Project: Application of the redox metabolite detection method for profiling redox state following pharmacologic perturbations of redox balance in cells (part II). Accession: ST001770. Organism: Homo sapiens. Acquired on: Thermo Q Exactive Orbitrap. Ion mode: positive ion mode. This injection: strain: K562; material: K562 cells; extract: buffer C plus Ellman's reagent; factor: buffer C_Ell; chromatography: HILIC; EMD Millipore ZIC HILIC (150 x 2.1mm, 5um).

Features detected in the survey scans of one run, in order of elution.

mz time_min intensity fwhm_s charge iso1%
192.987 10.27 1.7e5 11 - -
653.146 10.27 1.5e5 11 - -
176.066 10.27 1.4e5 9 - -
157.133 10.27 1.4e5 169 - -
294.054 10.27 1.3e5 124 - -
388.181 10.27 1.2e5 17 - -
159.117 10.27 1.2e5 226 - -
863.087 10.27 1.2e5 9 - -
448.363 10.27 1.1e5 35 - -
297.034 10.27 1.0e5 11 - -
125.090 10.27 9.2e4 39 - -
340.027 10.27 8.9e4 15 - -
129.066 10.27 8.4e4 22 - -
257.153 10.27 8.4e4 11 - -
237.996 10.27 7.9e4 20 - -
282.221 10.27 6.7e4 9 - -
308.091 10.27 4.5e4 6 - -
652.052 10.31 3.3e5 13 - -
104.111 10.31 2.8e5 13 - -
868.137 10.31 2.6e5 15 1 34
191.066 10.31 2.4e5 17 - -
102.128 10.31 1.6e5 148 - -
376.052 10.31 1.3e5 9 - -
214.969 10.31 1.0e5 11 - -
813.134 10.31 1.0e5 9 - -
358.233 10.31 8.1e4 24 - -
464.373 10.31 8.1e4 39 - -
291.640 10.31 7.4e4 13 - -
513.977 10.34 1.2e5 15 - -
172.153 10.34 8.9e4 41 - -
434.573 10.34 8.9e4 9 - -
265.097 10.34 8.5e4 9 - -
286.103 10.34 7.7e4 13 - -
250.093 10.34 7.6e4 15 - -
399.250 10.34 6.2e4 11 - -
170.129 10.34 5.5e4 13 - -
231.097 10.38 1.1e6 13 1 9
255.064 10.38 5.2e5 13 - -
492.008 10.38 2.3e5 26 - -
258.662 10.38 9.0e4 17 - -
